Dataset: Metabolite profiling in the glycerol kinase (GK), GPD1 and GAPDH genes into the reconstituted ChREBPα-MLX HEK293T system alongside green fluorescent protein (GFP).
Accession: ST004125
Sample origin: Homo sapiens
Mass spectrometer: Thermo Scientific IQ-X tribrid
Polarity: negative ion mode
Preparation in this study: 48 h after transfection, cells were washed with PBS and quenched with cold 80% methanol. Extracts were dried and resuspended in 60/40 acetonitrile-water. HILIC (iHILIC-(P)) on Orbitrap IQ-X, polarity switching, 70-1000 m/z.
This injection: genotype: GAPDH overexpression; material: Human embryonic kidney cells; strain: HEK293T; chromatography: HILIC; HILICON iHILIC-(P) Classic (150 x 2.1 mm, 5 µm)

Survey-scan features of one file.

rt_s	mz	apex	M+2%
447	89.021	5.1e4	-
447	411.165	5.0e4	-
447	345.143	4.7e4	-
447	381.110	4.6e4	-
447	230.019	3.6e4	-
447	324.093	3.6e4	-
447	277.038	3.5e4	-
447	293.099	3.2e4	-
447	181.027	2.7e4	-
447	442.125	2.5e4	-
447	101.061	2.4e4	-
447	188.021	2.2e4	-
447	83.025	2.1e4	-
447	91.040	2.1e4	-
447	213.017	2.0e4	-
447	116.900	1.8e4	-
447	103.015	1.8e4	-
447	241.072	1.7e4	-
447	228.064	1.6e4	-
447	156.991	1.4e4	-
447	118.993	1.3e4	-
447	96.791	1.2e4	-
447	145.098	1.1e4	-
448	115.004	1.3e5	-
448	820.281	1.2e5	-
448	145.051	7.3e4	-
448	257.078	5.8e4	-
448	306.044	2.8e4	-
448	192.988	1.8e4	-
448	208.962	1.6e4	-
448	146.024	1.4e4	-
448	76.770	1.4e4	-
450	653.139	1.4e5	-
450	197.057	2.5e4	-
450	188.962	2.2e4	-
451	76.519	1.5e5	-
451	144.067	1.5e5	-
451	403.148	1.4e5	-
451	129.541	1.4e5	-
451	635.142	1.4e5	8
451	76.520	1.4e5	-
451	135.541	1.3e5	-
451	143.046	9.4e4	-
451	177.034	9.4e4	-
451	254.078	9.2e4	-
451	402.164	7.3e4	-
451	179.046	6.9e4	-
451	160.007	6.9e4	-
451	153.532	6.5e4	-
451	153.067	5.3e4	-
451	431.091	4.8e4	-
451	104.035	3.9e4	-
451	96.977	3.1e4	-
451	262.086	2.9e4	-
451	304.061	2.8e4	-
451	307.498	2.1e4	-
451	304.664	2.1e4	-
451	210.088	2.1e4	-
451	321.087	2.0e4	-
451	346.031	1.7e4	-
451	189.054	1.6e4	-
451	116.900	1.5e4	-
451	136.042	1.5e4	-
451	228.099	1.3e4	-
451	419.457	1.2e4	-
453	651.116	7.9e4	-
454	146.039	1.5e5	-
454	101.072	5.8e4	-
454	306.126	1.5e4	-
456	344.032	1.5e5	-
457	113.036	1.7e5	-
457	147.043	1.6e5	-
457	314.097	1.3e5	-
457	330.071	1.2e5	-
457	204.051	9.7e4	-
457	125.036	9.4e4	-
457	84.045	8.5e4	-
457	183.017	7.1e4	-
457	156.066	5.2e4	-
457	115.051	4.9e4	-
457	250.093	4.7e4	-
457	187.072	4.5e4	-
457	313.113	4.4e4	-
457	222.044	4.2e4	-
457	611.144	3.9e4	-
457	146.514	3.6e4	-
457	124.040	3.3e4	-
457	712.138	3.2e4	-
457	265.082	2.9e4	-
457	329.087	2.8e4	-
457	129.032	2.8e4	-
457	157.123	2.8e4	-
457	145.580	2.7e4	-
457	140.046	2.6e4	-
457	123.902	2.4e4	-
457	169.062	2.3e4	-
457	99.056	2.0e4	-
457	204.004	1.7e4	-
457	144.601	1.7e4	-
457	105.997	1.7e4	-
